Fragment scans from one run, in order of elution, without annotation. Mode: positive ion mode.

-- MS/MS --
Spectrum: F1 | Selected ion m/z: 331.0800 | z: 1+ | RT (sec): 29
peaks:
105.0334;0.07
123.0442;0.19
139.0393;0.03
147.0442;0.06
149.0600;1.00
151.0393;0.20
163.0388;0.08
165.0550;0.04
173.0128;0.06
179.0343;0.23
181.0496;0.04
191.0229;0.04
303.0865;0.17
304.0895;0.04

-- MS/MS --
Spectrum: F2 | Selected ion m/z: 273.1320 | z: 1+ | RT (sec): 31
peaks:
70.0655;0.04
83.0491;0.04
84.9599;0.04
87.0442;0.04
95.0492;0.04
97.0284;0.04
99.0439;0.05
111.0439;0.05
127.0865;0.03
149.0594;0.04
155.0818;0.06
173.0114;0.03
199.0945;0.06
201.0436;0.03
215.0596;0.03
225.1099;0.04
232.9277;0.04
273.1304;1.00

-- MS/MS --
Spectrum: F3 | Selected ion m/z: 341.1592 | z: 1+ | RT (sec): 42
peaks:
117.0912;0.11
140.0681;0.35
341.1582;1.00

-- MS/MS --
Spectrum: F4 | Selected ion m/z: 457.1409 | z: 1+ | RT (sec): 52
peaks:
53.0426;0.03
140.0683;1.00
183.0992;0.04
199.0644;0.26
217.0550;0.04
217.0753;0.26
245.0702;0.53
297.0378;0.07
297.1309;0.06
318.6907;0.05
363.1104;0.06
381.1229;0.20

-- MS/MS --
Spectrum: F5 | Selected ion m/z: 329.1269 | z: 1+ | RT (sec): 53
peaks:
56.9654;0.05
125.0963;0.10
140.0686;0.08
143.0379;0.04
161.0488;0.10
167.0345;0.04
169.0175;0.08
187.0280;1.00
188.0313;0.08
199.0645;0.30
204.9331;0.04
205.0388;0.97
206.0424;0.04
217.0746;0.26
223.0487;0.03
311.1163;0.61
312.1204;0.14
329.1271;0.60

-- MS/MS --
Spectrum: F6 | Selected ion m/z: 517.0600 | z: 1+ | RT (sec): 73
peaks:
55.0614;0.04
109.1377;0.05
139.0393;0.05
223.9770;0.07
252.9783;0.11
264.9792;0.12
265.9871;0.08
266.9951;0.06
325.0008;0.10
343.9988;1.00
345.0042;0.26
362.0088;0.07
391.2685;0.05
464.5540;0.06
471.3898;0.06

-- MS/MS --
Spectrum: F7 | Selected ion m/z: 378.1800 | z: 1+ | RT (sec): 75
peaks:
85.0286;0.04
121.0650;0.06
181.0862;1.00
182.0895;0.11
199.0968;0.53
200.1004;0.05

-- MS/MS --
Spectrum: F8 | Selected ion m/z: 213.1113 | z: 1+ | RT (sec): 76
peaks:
93.0700;0.10
107.0857;0.27
109.0650;0.09
121.1013;0.07
123.0805;0.10
131.0856;0.10
133.1017;0.06
135.0807;0.15
149.0963;0.22
151.0756;0.31
153.0912;0.27
167.0342;0.07
169.0862;0.58
170.0900;0.07
177.0913;0.24
195.1018;0.51
196.1058;0.07
213.1101;1.00

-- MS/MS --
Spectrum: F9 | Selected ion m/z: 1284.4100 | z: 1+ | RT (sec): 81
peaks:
123.0442;0.27
139.0392;0.57
147.0446;0.04
165.0549;0.14
291.0862;1.00
292.0887;0.09
423.1302;0.05

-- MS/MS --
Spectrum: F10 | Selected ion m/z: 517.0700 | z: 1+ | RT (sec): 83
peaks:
123.0439;0.05
139.0388;0.04
204.9806;0.04
210.9698;0.07
252.9798;0.17
257.1343;0.05
264.9798;0.24
265.9861;0.13
277.9860;0.06
301.9877;0.06
314.9961;0.04
316.0034;0.06
325.0002;0.21
334.0128;0.04
343.9987;1.00
345.0045;0.37
362.0102;0.05
363.0161;0.05

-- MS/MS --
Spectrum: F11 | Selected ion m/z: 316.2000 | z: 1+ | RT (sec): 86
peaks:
87.0442;1.00
88.0474;0.04
89.0598;0.05
105.0335;0.11
116.1071;0.05
131.0705;0.06
149.0600;0.60
150.0633;0.08
157.0862;0.03
165.0550;0.07
175.0967;0.24
263.1495;0.04

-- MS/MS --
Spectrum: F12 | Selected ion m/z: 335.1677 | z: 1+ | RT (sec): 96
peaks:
71.0495;0.13
95.0491;0.13
99.0444;0.14
109.0650;0.04
111.0808;0.08
127.0760;0.17
137.0599;0.64
138.0633;0.46
139.0760;0.07
145.0861;0.33
153.0910;0.07
167.0705;0.56
168.0739;0.62
253.1438;0.06
281.1391;0.12
303.1412;1.00
304.1461;0.16
335.1681;0.48

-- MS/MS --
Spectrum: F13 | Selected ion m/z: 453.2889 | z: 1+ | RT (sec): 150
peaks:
81.0701;0.02
83.0857;0.02
95.0495;0.03
95.0854;0.02
99.0443;0.03
107.0858;0.02
109.0649;0.04
123.0804;0.04
125.0963;0.05
135.0807;0.02
137.0598;0.02
151.0756;0.03
153.0915;0.02
189.1122;0.02
213.1123;0.03
231.1230;0.02
245.1384;0.05
453.2891;1.00

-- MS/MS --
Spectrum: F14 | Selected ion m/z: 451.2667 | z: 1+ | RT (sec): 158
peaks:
81.0702;0.57
95.0494;0.43
95.0857;0.55
99.0442;0.74
107.0856;0.60
109.0649;0.47
111.0808;0.44
123.0806;0.67
125.0963;0.79
151.0758;0.41
153.0916;0.45
227.1276;0.42
235.0946;0.45
251.1246;0.70
335.1460;1.00
335.1837;0.88
393.1823;0.55
433.2641;0.89

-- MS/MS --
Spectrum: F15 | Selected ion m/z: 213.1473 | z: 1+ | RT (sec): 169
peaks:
56.9653;0.20
67.0546;0.23
71.0495;0.24
81.0701;0.36
83.0857;0.18
93.0700;0.35
95.0492;0.85
95.0855;0.30
99.0441;0.21
107.0857;0.30
135.1169;0.28
137.0963;0.58
149.1327;0.21
150.0632;0.25
153.1275;0.19
167.0704;0.20
195.1379;0.19
213.1466;1.00

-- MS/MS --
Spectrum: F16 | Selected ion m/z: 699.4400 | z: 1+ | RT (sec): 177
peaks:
137.0598;0.05
221.0815;0.05
229.0750;0.13
247.0851;0.05
333.1734;0.03
351.1858;0.09
353.2314;0.11
369.1943;1.00
370.1979;0.16
387.2065;0.21

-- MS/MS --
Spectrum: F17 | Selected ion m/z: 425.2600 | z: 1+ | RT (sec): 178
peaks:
81.0701;0.10
93.0700;0.10
95.0856;0.14
99.0442;0.16
107.0856;0.11
109.0649;0.10
109.1014;0.08
111.0806;0.09
123.0805;0.09
125.0963;0.13
127.1119;0.08
135.0807;0.09
149.0964;0.08
163.1117;0.08
165.0914;0.08
181.0845;0.07
209.1161;0.09
425.2549;1.00

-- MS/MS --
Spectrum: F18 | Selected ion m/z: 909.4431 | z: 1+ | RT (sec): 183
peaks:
125.0959;0.03
177.0551;0.05
233.0763;0.24
245.1379;0.04
455.2247;0.39
456.2287;0.10
477.2074;1.00
478.2110;0.17

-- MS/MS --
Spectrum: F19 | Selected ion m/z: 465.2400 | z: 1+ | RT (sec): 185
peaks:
67.0546;0.20
71.0496;0.19
81.0701;0.27
93.0700;0.23
95.0856;0.26
99.0440;0.27
107.0856;0.37
109.0651;0.19
109.1013;0.29
119.0854;0.18
121.1014;0.22
123.0422;0.26
123.0804;0.21
125.0963;0.45
173.1174;0.19
189.1122;0.18
249.1104;0.22
465.2361;1.00

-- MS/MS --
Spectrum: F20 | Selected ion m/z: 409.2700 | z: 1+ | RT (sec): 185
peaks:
71.0495;0.53
85.0650;0.68
93.0700;0.59
95.0857;0.74
97.0650;0.52
99.0441;0.97
107.0857;0.78
109.0650;0.67
109.1013;0.52
111.0806;0.49
119.0856;0.55
123.0805;0.60
125.0962;1.00
127.1118;0.55
137.0963;0.61
149.0962;0.51
165.0913;0.50
229.0751;0.69

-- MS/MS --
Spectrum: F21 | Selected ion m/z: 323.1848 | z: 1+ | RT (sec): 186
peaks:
71.0495;0.16
71.0859;0.17
81.0701;0.22
93.0700;0.25
95.0856;0.21
99.0442;0.17
99.0806;0.18
107.0856;0.26
109.0650;0.23
119.0856;0.17
123.0806;0.21
125.0961;0.29
135.0805;0.18
149.0964;0.16
153.0913;0.31
287.1635;0.17
305.1738;0.26
323.1829;1.00

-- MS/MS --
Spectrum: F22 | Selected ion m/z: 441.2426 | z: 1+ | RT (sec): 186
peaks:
71.0495;0.12
81.0701;0.11
93.0699;0.12
95.0855;0.15
99.0441;0.18
107.0857;0.16
109.0650;0.13
109.1013;0.10
111.0804;0.10
121.1012;0.11
123.0805;0.12
125.0963;0.17
127.0753;0.09
127.1120;0.12
149.0965;0.11
153.0911;0.11
155.1067;0.11
441.2457;1.00

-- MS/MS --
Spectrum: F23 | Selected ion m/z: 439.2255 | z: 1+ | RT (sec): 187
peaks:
81.0701;0.12
83.0857;0.14
93.0701;0.14
95.0856;0.19
99.0442;0.13
107.0856;0.15
109.0650;0.10
109.1012;0.10
111.0807;0.12
121.1011;0.11
125.0962;0.16
149.0964;0.14
163.1118;0.14
209.1154;0.14
213.1123;0.12
227.1277;0.16
265.1420;0.11
439.2290;1.00

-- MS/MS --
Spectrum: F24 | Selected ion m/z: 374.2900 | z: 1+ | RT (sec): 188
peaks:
81.0701;0.74
93.0700;0.68
95.0855;0.66
97.1014;0.52
99.0441;0.63
107.0856;0.69
109.0649;0.46
109.1013;0.51
111.0805;0.48
119.0855;0.43
121.1013;0.46
123.0806;0.71
125.0962;1.00
133.1012;0.52
153.0912;0.52
169.0863;0.65
183.1018;0.66
189.1122;0.44

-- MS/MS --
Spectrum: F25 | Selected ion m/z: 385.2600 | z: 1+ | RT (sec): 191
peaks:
67.0546;0.56
81.0701;0.88
93.0700;0.70
95.0856;0.96
99.0442;1.00
107.0857;0.89
109.0648;0.53
109.1013;0.77
121.1013;0.65
123.0807;0.62
125.0961;0.95
133.1013;0.60
135.0806;0.52
149.0964;0.52
155.1068;0.55
165.0910;0.54
183.1015;0.63
385.2640;0.63

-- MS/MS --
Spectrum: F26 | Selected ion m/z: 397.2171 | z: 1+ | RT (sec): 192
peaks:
71.0495;0.10
81.0701;0.09
85.0649;0.08
93.0700;0.10
95.0856;0.12
99.0442;0.16
107.0856;0.14
109.0649;0.08
109.1012;0.11
119.0856;0.08
121.1013;0.08
123.0806;0.09
125.0963;0.16
127.1119;0.10
133.1013;0.09
155.1070;0.08
209.1172;0.18
397.2190;1.00

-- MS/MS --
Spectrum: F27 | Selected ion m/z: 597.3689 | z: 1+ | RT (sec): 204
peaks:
81.0701;0.20
95.0492;0.15
95.0855;0.18
97.0650;0.15
97.1012;0.15
99.0441;0.26
107.0857;0.29
109.1015;0.15
119.0857;0.16
123.0806;0.27
125.0962;0.36
127.0754;0.15
133.1013;0.16
143.1068;0.18
149.0962;0.17
153.0915;0.16
163.1120;0.15
597.3671;1.00

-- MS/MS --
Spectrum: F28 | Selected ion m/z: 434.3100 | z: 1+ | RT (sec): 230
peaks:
57.0704;0.65
67.0546;0.52
69.0703;0.71
81.0702;0.78
83.0858;0.70
93.0699;0.76
95.0857;1.00
97.1013;0.75
99.0804;0.57
107.0858;0.86
109.1014;0.83
111.0805;0.54
112.0760;0.68
121.1012;0.56
123.0807;0.62
125.0963;0.69
133.1012;0.56
233.0761;0.72

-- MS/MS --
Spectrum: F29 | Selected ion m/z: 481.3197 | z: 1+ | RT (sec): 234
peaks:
81.0701;0.22
93.0700;0.23
95.0857;0.31
97.0649;0.16
99.0441;0.18
107.0857;0.24
109.0649;0.17
109.1013;0.19
119.0856;0.17
121.1013;0.24
123.0807;0.19
125.0963;0.23
133.1015;0.17
135.0806;0.15
151.1118;0.16
153.0913;0.17
165.0913;0.16
481.3212;1.00

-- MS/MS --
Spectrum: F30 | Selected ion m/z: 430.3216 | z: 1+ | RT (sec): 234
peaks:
71.0860;0.43
81.0702;0.75
93.0699;1.00
95.0856;0.99
97.0649;0.51
99.0442;0.78
99.0806;0.52
107.0858;0.75
109.1013;0.74
121.1014;0.61
123.0805;0.57
125.0963;0.87
127.1119;0.50
130.0502;0.53
135.1170;0.46
148.0605;0.54
163.1116;0.46
187.1334;0.54

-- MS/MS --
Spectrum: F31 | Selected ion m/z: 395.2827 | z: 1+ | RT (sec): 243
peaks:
57.0705;0.19
69.0703;0.16
71.0859;0.25
81.0702;0.27
89.0600;0.22
93.0700;0.19
95.0857;0.30
97.0649;0.17
99.0805;0.19
107.0858;0.27
109.0652;0.16
109.1014;0.24
121.1014;0.18
123.0808;0.18
125.0963;0.21
141.0911;0.17
163.0755;0.26
395.2775;1.00

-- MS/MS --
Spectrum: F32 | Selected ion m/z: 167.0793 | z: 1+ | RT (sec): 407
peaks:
87.0442;0.61
88.0476;0.04
124.0871;1.00
125.0712;0.09
125.0823;0.12
125.0905;0.07
167.0798;0.28

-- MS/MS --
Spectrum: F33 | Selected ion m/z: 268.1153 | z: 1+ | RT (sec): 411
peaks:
73.0289;0.05
87.0442;0.54
90.9768;0.62
98.9845;0.08
101.0598;0.63
132.9874;0.06
158.9644;0.15
172.0971;0.67
173.1005;0.07
186.1127;1.00
187.1164;0.10
194.0793;0.06
208.0945;0.04
268.1153;0.22

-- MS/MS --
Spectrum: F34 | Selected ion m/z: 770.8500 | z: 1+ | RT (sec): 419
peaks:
59.0496;0.09
90.9767;0.43
158.9645;0.51
166.8839;0.04
179.8529;0.05
226.9520;1.00
362.9249;0.07
411.3144;0.05
638.4006;0.06

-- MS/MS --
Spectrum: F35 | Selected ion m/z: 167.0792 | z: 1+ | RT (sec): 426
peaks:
87.0442;0.42
124.0871;1.00
125.0712;0.09
125.0823;0.12
125.0907;0.07
167.0796;0.27

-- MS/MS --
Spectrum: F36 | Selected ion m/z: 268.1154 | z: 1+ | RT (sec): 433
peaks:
73.0288;0.04
87.0442;0.43
90.9767;0.61
98.9844;0.06
101.0598;0.57
132.9871;0.04
158.9643;0.16
172.0970;0.64
173.1009;0.05
186.1126;1.00
187.1165;0.11
194.0789;0.04
208.0943;0.05
268.1154;0.25

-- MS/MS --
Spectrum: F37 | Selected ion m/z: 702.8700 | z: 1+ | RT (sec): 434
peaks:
90.9767;0.48
158.9642;0.60
226.9518;1.00
227.9551;0.04
294.9369;0.06
362.9265;0.18

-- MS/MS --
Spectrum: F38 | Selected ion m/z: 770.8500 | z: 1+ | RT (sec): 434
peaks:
90.9767;0.40
158.9643;0.47
226.9518;1.00
362.9274;0.16
606.6395;0.03

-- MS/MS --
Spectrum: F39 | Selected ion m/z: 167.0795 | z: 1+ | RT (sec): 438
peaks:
87.0442;0.66
88.0476;0.04
109.0762;0.03
124.0871;1.00
125.0713;0.12
125.0824;0.17
125.0908;0.09
167.0797;0.40

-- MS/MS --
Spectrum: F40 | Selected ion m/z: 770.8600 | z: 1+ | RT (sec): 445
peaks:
90.9767;0.39
158.9643;0.47
226.9517;1.00
362.9262;0.16
430.9142;0.04

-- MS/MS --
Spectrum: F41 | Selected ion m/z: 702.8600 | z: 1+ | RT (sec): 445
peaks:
59.0496;0.12
90.9768;0.48
158.9642;0.49
226.9519;1.00
227.9560;0.03
362.9261;0.13

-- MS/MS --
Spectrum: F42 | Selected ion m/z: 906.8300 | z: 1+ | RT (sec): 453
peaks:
90.9768;0.48
91.9300;0.08
131.1004;0.05
158.9645;0.62
226.9513;1.00
311.2889;0.07
313.8513;0.06
344.6786;0.07
362.9254;0.13
426.7641;0.07
430.9174;0.09
431.8549;0.06
521.8107;0.06

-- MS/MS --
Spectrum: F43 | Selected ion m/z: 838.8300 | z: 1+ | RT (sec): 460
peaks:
59.0496;0.11
90.9768;0.35
158.9644;0.46
226.9519;1.00
294.9379;0.03
362.9264;0.18
430.9136;0.11

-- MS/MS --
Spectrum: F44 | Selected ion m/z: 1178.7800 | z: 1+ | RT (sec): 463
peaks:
90.9767;0.32
158.9645;0.31
226.9518;1.00
362.9279;0.14
372.4576;0.03
430.9158;0.19
626.6157;0.03
790.7695;0.03

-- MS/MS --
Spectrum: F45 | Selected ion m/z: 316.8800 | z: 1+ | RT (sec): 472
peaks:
84.9600;0.08
105.0337;0.17
106.0369;0.15
149.0600;0.99
150.0634;1.00
151.0656;0.13
196.9060;0.07
214.9173;0.07
220.9064;0.06
224.9020;0.04
226.9174;0.05
232.9284;0.06
248.9007;0.13
252.8946;0.35
266.9112;0.07
270.9052;0.21
294.8799;0.05
302.0135;0.04

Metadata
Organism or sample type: Homo sapiens
MS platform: Q Exactive
Study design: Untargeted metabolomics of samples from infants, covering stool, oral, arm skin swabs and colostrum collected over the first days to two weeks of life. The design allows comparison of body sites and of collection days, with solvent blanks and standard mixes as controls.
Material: arm skin swab
Extract: ethanol-water (9:1)
Method: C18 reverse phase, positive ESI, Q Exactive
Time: day 14
MassIVE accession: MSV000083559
